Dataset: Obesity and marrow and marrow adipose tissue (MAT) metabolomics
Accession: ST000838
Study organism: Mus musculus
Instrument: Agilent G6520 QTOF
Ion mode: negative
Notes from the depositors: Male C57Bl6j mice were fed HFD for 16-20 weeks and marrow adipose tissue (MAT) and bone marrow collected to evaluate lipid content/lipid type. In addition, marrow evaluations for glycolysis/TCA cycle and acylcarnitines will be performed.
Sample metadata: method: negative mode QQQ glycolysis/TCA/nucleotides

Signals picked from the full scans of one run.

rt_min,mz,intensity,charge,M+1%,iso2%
1.73,232.928,1.5e3,-,-,-
1.78,487.285,2.2e3,-,-,-
1.78,519.276,1.3e3,-,-,-
1.78,505.281,1.1e3,-,-,-
1.79,494.327,3.7e3,-,-,-
1.79,561.336,3.5e3,-,-,-
1.79,491.244,2.7e3,-,-,-
1.79,461.270,2.4e3,-,-,-
1.79,590.270,1.8e3,-,-,-
1.79,529.294,1.8e3,-,-,-
1.79,516.314,1.8e3,-,-,-
1.79,503.278,1.6e3,-,-,-
1.79,464.283,1.5e3,-,-,-
1.79,612.302,1.5e3,1,61,80
1.79,495.230,1.3e3,-,-,-
1.79,445.233,1.0e3,-,-,-
1.81,508.344,3.5e3,-,-,-
1.81,540.353,2.6e3,-,-,-
1.81,544.329,1.8e3,-,-,-
1.81,542.336,1.7e3,-,-,-
1.81,526.315,1.4e3,-,-,-
1.81,606.352,1.1e3,-,-,-
1.88,529.298,1.4e3,-,-,-
1.88,516.310,1.2e3,-,-,-
1.91,419.246,1.9e3,-,-,-
1.91,717.537,1.8e3,-,-,-
1.91,239.063,1.7e3,-,-,-
1.91,365.240,1.4e3,-,-,-
1.91,503.262,1.4e3,-,-,-
1.91,709.505,1.2e3,-,-,-
1.91,223.031,1.2e3,-,-,-
1.93,831.607,1.9e3,-,-,-
1.93,570.347,1.5e3,-,-,-
1.94,669.491,2.5e3,-,-,-
1.94,797.654,2.4e3,-,-,-
1.94,695.322,1.8e3,-,-,-
1.94,753.533,1.6e3,-,-,-
1.94,586.360,1.6e3,-,-,-
1.94,57.036,1.4e3,-,-,-
1.94,489.272,1.1e3,-,-,-
1.94,456.256,1.1e3,-,-,-
1.96,628.544,4.5e3,-,-,-
1.96,744.560,4.5e3,1,49,27
1.96,735.535,4.3e3,-,-,-
1.96,832.593,4.1e3,-,-,-
1.96,750.541,4.0e3,-,-,-
1.96,303.234,3.9e3,-,-,-
1.96,721.488,3.8e3,-,-,-
1.96,787.599,3.8e3,-,-,-
1.96,694.635,3.8e3,1,57,-
1.96,892.611,3.5e3,1,58,-
1.96,736.538,3.5e3,-,-,-
1.96,704.618,3.5e3,-,-,-
1.96,715.553,3.4e3,-,-,-
1.96,811.669,3.4e3,1,61,-
1.96,740.543,3.3e3,1,72,-
1.96,800.585,3.3e3,-,-,-
1.96,754.580,3.3e3,-,-,-
1.96,655.542,3.2e3,-,-,-
1.96,285.227,3.2e3,-,-,-
1.96,653.514,3.1e3,-,-,-
1.96,779.575,3.1e3,-,-,-
1.96,702.582,3.1e3,-,-,-
1.96,277.219,3.0e3,-,-,-
1.96,751.535,3.0e3,-,-,-
1.96,749.524,3.0e3,-,-,-
1.96,678.601,3.0e3,-,-,-
1.96,856.601,2.9e3,-,-,-
1.96,716.568,2.9e3,-,-,-
1.96,752.568,2.9e3,-,-,-
1.96,313.122,2.9e3,-,-,-
1.96,677.531,2.9e3,-,-,-
1.96,778.560,2.8e3,-,-,-
1.96,695.477,2.8e3,-,-,-
1.96,393.266,2.8e3,-,-,-
1.96,667.496,2.7e3,-,-,-
1.96,691.513,2.7e3,-,-,-
1.96,894.623,2.7e3,1,69,58
1.96,688.576,2.7e3,-,-,-
1.96,295.231,2.6e3,-,-,-
1.96,659.576,2.6e3,-,-,-
1.96,722.506,2.6e3,-,-,-
1.96,651.498,2.5e3,-,-,-
1.96,652.591,2.4e3,-,-,-
1.96,627.485,2.3e3,-,-,-
1.96,614.467,2.3e3,-,-,-
1.96,859.681,2.3e3,-,-,-
1.96,836.563,2.3e3,1,49,-
1.96,624.562,2.2e3,-,-,-
1.96,703.568,2.2e3,-,-,-
1.96,692.625,2.0e3,-,-,-
1.96,451.345,1.9e3,-,-,-
1.96,773.572,1.9e3,-,-,-
1.96,748.538,1.9e3,-,-,-
1.96,631.507,1.9e3,-,-,-
1.96,858.626,1.8e3,-,-,-
1.96,645.495,1.7e3,-,-,-
1.96,155.073,1.7e3,-,-,-
1.96,606.586,1.6e3,-,-,-
1.96,419.349,1.5e3,-,-,-
1.96,603.489,1.5e3,-,-,-
1.96,777.568,1.4e3,-,-,-
1.96,661.614,1.4e3,-,-,-
1.96,269.250,1.4e3,-,-,-
1.96,405.222,1.4e3,-,-,-
1.96,566.551,1.4e3,-,-,-
1.96,495.250,1.3e3,-,-,-
1.96,522.360,1.3e3,-,-,-
1.96,205.161,1.3e3,-,-,-
1.96,508.475,1.3e3,-,-,-
1.96,375.203,1.3e3,-,-,-
1.96,626.555,1.3e3,-,-,-
1.96,118.905,1.2e3,-,-,-
1.96,293.213,1.2e3,-,-,-
1.96,689.525,1.1e3,-,-,-
1.96,477.261,1.0e3,-,-,-
1.98,600.515,4.6e3,1,42,51
1.98,830.597,4.6e3,-,-,-
1.98,802.574,4.6e3,1,49,80
1.98,764.569,4.5e3,1,78,-
1.98,227.204,4.4e3,-,-,-
1.98,852.605,4.1e3,1,58,85
1.98,592.571,4.0e3,1,46,-
1.98,644.505,4.0e3,-,-,-
1.98,564.541,3.8e3,1,54,-
1.98,733.547,3.7e3,-,-,-
1.98,391.260,3.7e3,-,-,-
1.98,664.632,3.6e3,1,48,46
1.98,755.542,3.3e3,-,-,-
1.98,445.370,3.2e3,-,-,-
1.98,643.493,3.1e3,-,-,-
1.98,660.622,3.0e3,-,-,-
1.98,662.636,3.0e3,1,66,-
1.98,815.589,2.9e3,-,-,-
1.98,732.516,2.9e3,-,-,-
1.98,730.500,2.8e3,1,64,-
1.98,463.283,2.8e3,-,-,-
1.98,108.998,2.6e3,-,-,-
1.98,857.652,2.6e3,-,-,-
1.98,675.506,2.5e3,-,-,-
1.98,329.177,2.5e3,-,-,-
1.98,850.619,2.4e3,-,-,-
1.98,673.593,2.3e3,-,-,-
1.98,630.537,2.3e3,-,-,-
1.98,747.552,2.2e3,-,-,-
1.98,629.524,2.1e3,-,-,-
1.98,443.355,2.1e3,-,-,-
1.98,711.474,2.0e3,-,-,-
1.98,626.353,1.8e3,-,-,-
1.98,679.579,1.8e3,-,-,-
1.98,241.110,1.7e3,-,-,-
1.98,748.546,1.7e3,-,-,-
1.98,807.614,1.7e3,-,-,-
1.98,451.246,1.6e3,-,-,-
1.98,534.492,1.6e3,-,-,-
1.98,219.176,1.6e3,-,-,-
1.98,570.474,1.5e3,-,-,-
1.98,709.498,1.5e3,-,-,-
1.98,562.524,1.5e3,-,-,-
1.98,447.239,1.4e3,-,-,-
1.98,341.210,1.4e3,-,-,-
1.98,638.610,1.4e3,-,-,-
1.98,775.585,1.3e3,-,-,-
1.98,169.123,1.3e3,-,-,-
1.98,722.664,1.3e3,-,-,-
1.98,880.611,1.3e3,-,-,-
1.98,411.239,1.3e3,-,-,-
1.98,799.652,1.3e3,-,-,-
1.98,529.289,1.3e3,-,-,-
1.98,423.237,1.2e3,-,-,-
1.98,553.321,1.2e3,-,-,-
1.98,451.338,1.2e3,-,-,-
1.98,357.199,1.2e3,-,-,-
1.98,710.488,1.1e3,-,-,-
1.98,774.562,1.1e3,-,-,-
1.98,635.451,1.1e3,-,-,-
1.98,571.316,1.0e3,-,-,-
1.98,425.234,1.0e3,-,-,-
1.98,525.281,1.0e3,-,-,-
1.99,421.224,4.0e3,1,29,-
1.99,568.366,2.9e3,-,-,-
1.99,860.623,2.8e3,1,87,-
1.99,397.190,2.3e3,-,-,-
1.99,669.582,1.9e3,-,-,-
1.99,729.539,1.8e3,-,-,-
1.99,464.290,1.8e3,-,-,-
1.99,493.251,1.6e3,-,-,-
1.99,269.140,1.4e3,-,-,-
1.99,550.317,1.4e3,-,-,-
1.99,495.323,1.4e3,-,-,-
1.99,588.461,1.2e3,-,-,-
1.99,401.343,1.2e3,-,-,-
1.99,569.343,1.0e3,-,-,-
2.01,481.309,3.3e3,-,-,-
2.01,598.525,1.8e3,-,-,-
2.01,449.244,1.8e3,-,-,-
2.01,347.176,1.8e3,-,-,-
2.01,570.340,1.7e3,-,-,-
2.01,801.578,1.6e3,-,-,-
2.01,114.030,1.5e3,-,-,-
2.01,518.321,1.5e3,-,-,-
2.01,457.238,1.5e3,-,-,-
2.01,565.322,1.4e3,-,-,-
2.01,478.300,1.2e3,-,-,-
2.01,211.096,1.1e3,-,-,-
2.01,534.309,1.1e3,-,-,-
2.01,595.351,1.0e3,-,-,-
2.03,540.340,4.4e3,-,-,-
2.03,604.351,3.6e3,-,-,-
2.03,564.338,2.9e3,-,-,-
2.03,614.337,1.9e3,-,-,-
2.03,71.015,1.9e3,-,-,-
2.03,431.225,1.8e3,-,-,-
2.03,542.331,1.6e3,-,-,-
2.03,447.228,1.5e3,-,-,-
2.03,345.161,1.3e3,-,-,-
2.03,469.242,1.1e3,-,-,-
2.03,597.327,1.1e3,-,-,-
2.03,507.302,1.0e3,-,-,-
2.04,95.015,4.0e3,-,-,-
2.04,377.089,3.5e3,-,-,-
2.04,552.331,3.0e3,-,-,-
2.04,506.327,2.9e3,-,-,-
2.04,101.025,2.9e3,-,-,-
2.04,592.365,2.3e3,-,-,-
2.04,505.302,1.8e3,-,-,-
2.04,419.237,1.8e3,-,-,-
2.04,333.162,1.7e3,-,-,-
2.04,407.210,1.6e3,-,-,-
2.04,294.072,1.5e3,-,-,-
2.04,327.171,1.3e3,-,-,-
2.04,373.194,1.3e3,-,-,-
2.04,576.316,1.2e3,-,-,-
2.04,123.014,1.2e3,-,-,-
2.06,590.348,4.5e3,1,36,-
2.06,242.083,4.0e3,-,-,-
2.06,292.075,4.0e3,-,-,-
2.06,594.375,2.3e3,-,-,-
2.06,181.075,2.1e3,-,-,-
2.06,219.041,1.8e3,-,-,-
2.06,538.351,1.3e3,-,-,-
2.06,121.052,1.3e3,-,-,-
2.06,627.353,1.2e3,-,-,-
2.06,615.330,1.1e3,-,-,-
2.06,73.031,1.0e3,-,-,-
2.08,585.356,3.5e3,-,-,-
2.08,528.300,3.1e3,-,-,-
2.08,316.120,2.2e3,-,-,-
2.08,125.028,1.7e3,-,-,-
2.08,423.231,1.5e3,-,-,-
2.08,239.068,1.4e3,-,-,-
2.08,523.279,1.3e3,-,-,-
2.08,493.241,1.1e3,-,-,-
2.08,491.251,1.0e3,-,-,-
2.09,504.312,4.5e3,-,-,-
2.09,605.349,1.7e3,-,-,-
2.09,628.357,1.0e3,-,-,-
2.11,175.046,2.3e3,-,-,-
2.11,146.026,1.5e3,-,-,-
2.14,366.114,2.2e3,-,-,-
2.16,847.622,3.0e3,-,-,-
2.16,672.593,2.5e3,-,-,-
2.16,669.583,1.4e3,-,-,-
2.16,688.594,1.4e3,-,-,-
2.16,674.592,1.2e3,-,-,-
2.18,680.579,3.4e3,1,55,-
2.18,144.047,3.0e3,-,-,-
2.18,485.223,2.5e3,-,-,-
2.18,543.260,2.4e3,-,-,-
2.18,369.138,2.3e3,-,-,-
2.18,655.568,1.9e3,-,-,-
2.18,471.211,1.9e3,-,-,-
2.18,413.182,1.8e3,-,-,-
2.18,469.220,1.8e3,-,-,-
2.18,589.265,1.8e3,-,-,-
2.18,441.191,1.8e3,-,-,-
2.18,696.608,1.8e3,1,51,-
2.18,527.255,1.7e3,-,-,-
2.18,461.202,1.7e3,-,-,-
2.18,659.583,1.5e3,1,56,-
2.18,571.267,1.4e3,-,-,-
2.18,629.549,1.4e3,-,-,-
2.18,630.551,1.3e3,-,-,-
2.18,525.266,1.3e3,-,-,-
2.18,655.320,1.2e3,-,-,-
2.18,657.333,1.1e3,-,-,-
2.19,431.185,2.3e3,-,-,-
2.19,700.609,2.1e3,1,51,59
2.19,499.219,2.0e3,-,-,-
2.19,200.045,1.8e3,-,-,-
2.19,603.289,1.8e3,-,-,-
2.19,415.183,1.8e3,-,-,-
2.19,111.022,1.7e3,-,-,-
2.19,475.207,1.5e3,-,-,-
2.19,419.187,1.2e3,-,-,-
2.19,691.329,1.1e3,-,-,-
2.19,269.071,1.0e3,-,-,-
2.19,565.262,1.0e3,-,-,-
2.19,221.957,1.0e3,-,-,-
2.21,503.229,3.7e3,-,-,-
2.21,427.181,3.4e3,-,-,-
2.21,487.220,2.8e3,-,-,-
2.21,489.218,2.2e3,-,-,-
2.21,633.296,1.9e3,1,34,90
2.21,401.182,1.6e3,-,-,-
2.21,385.157,1.6e3,-,-,-
2.21,601.290,1.5e3,-,-,-
2.21,275.061,1.5e3,-,-,-
2.21,258.067,1.5e3,-,-,-
2.21,535.251,1.3e3,-,-,-
2.21,528.288,1.3e3,-,-,-
2.21,305.060,1.3e3,-,-,-
2.21,403.182,1.3e3,-,-,-
2.21,602.301,1.2e3,-,-,-
2.21,549.250,1.1e3,-,-,-
2.21,848.623,1.1e3,-,-,-
2.21,629.314,1.1e3,-,-,-
2.21,637.303,1.1e3,-,-,-
2.21,507.235,1.1e3,-,-,-
2.21,423.180,1.1e3,-,-,-
2.21,663.308,1.0e3,-,-,-
2.23,443.180,3.7e3,1,24,-
2.23,197.070,3.4e3,-,-,-
2.23,256.062,3.0e3,-,-,-
2.23,457.192,2.6e3,1,29,107
2.23,515.229,2.4e3,-,-,-
2.23,295.059,2.3e3,-,-,-
2.23,579.282,2.0e3,-,-,-
2.23,573.259,1.9e3,-,-,-
2.23,447.198,1.8e3,-,-,-
2.23,547.250,1.8e3,-,-,-
2.23,117.930,1.7e3,-,-,-
2.23,589.274,1.7e3,-,-,-
2.23,513.231,1.5e3,-,-,-
2.23,357.146,1.4e3,-,-,-
2.23,465.232,1.3e3,-,-,-
2.23,174.056,1.3e3,-,-,-
2.23,535.245,1.3e3,-,-,-
2.23,197.025,1.2e3,-,-,-
2.23,647.297,1.2e3,-,-,-
2.23,491.218,1.1e3,-,-,-
2.23,675.332,1.1e3,-,-,-
2.23,537.257,1.0e3,-,-,-
2.23,551.258,1.0e3,-,-,-
2.23,645.312,9.9e2,-,-,-
2.24,519.227,3.9e3,-,-,-
2.24,622.327,3.9e3,-,-,-
2.24,429.190,2.6e3,-,-,-
2.24,577.266,2.5e3,-,-,-
2.24,247.047,2.4e3,-,-,-
2.24,591.268,2.3e3,1,34,-
2.24,371.150,2.3e3,-,-,-
2.24,545.251,2.2e3,-,-,-
2.24,615.302,1.9e3,1,45,104
2.24,473.207,1.7e3,-,-,-
2.24,257.079,1.7e3,-,-,-
2.24,595.276,1.7e3,-,-,-
2.24,439.186,1.6e3,-,-,-
2.24,649.299,1.6e3,-,-,-
2.24,521.234,1.5e3,-,-,-
2.24,651.305,1.4e3,-,-,-
2.24,667.307,1.4e3,-,-,-
2.24,539.264,1.4e3,-,-,-
2.24,955.978,1.3e3,-,-,-
2.24,665.306,1.1e3,-,-,-
2.24,707.331,1.1e3,-,-,-
2.24,653.313,1.0e3,-,-,-
2.26,445.188,4.0e3,-,-,-
2.26,517.226,3.1e3,-,-,-
2.26,593.267,2.7e3,-,-,-
2.26,575.257,2.5e3,-,-,-
2.26,400.184,1.9e3,-,-,-
2.26,135.896,1.9e3,-,-,-
2.26,619.287,1.8e3,-,-,-
2.26,607.279,1.7e3,-,-,-
2.26,563.257,1.7e3,-,-,-
2.26,463.210,1.6e3,-,-,-
2.26,211.086,1.5e3,-,-,-
2.26,174.059,1.4e3,-,-,-
2.26,132.902,1.2e3,-,-,-
2.26,417.177,1.1e3,-,-,-
2.26,294.066,1.0e3,-,-,-
2.26,479.241,1.0e3,-,-,-
2.28,389.165,1.5e3,-,-,-
2.29,233.157,3.6e3,-,-,-
2.29,222.033,1.0e3,-,-,-
2.33,516.314,4.3e3,-,-,-
2.33,502.276,3.9e3,1,22,-
2.33,514.310,3.1e3,-,-,-
2.33,293.143,2.1e3,-,-,-
2.33,546.313,2.0e3,-,-,-
2.33,295.959,1.4e3,-,-,-
2.34,542.338,3.3e3,-,-,-
2.34,696.502,2.9e3,-,-,-
2.34,709.512,2.8e3,-,-,-
2.34,711.508,2.0e3,-,-,-
2.34,574.321,1.1e3,-,-,-
2.36,708.503,3.4e3,-,-,-
2.36,697.490,3.3e3,-,-,-
2.36,830.581,3.2e3,-,-,-
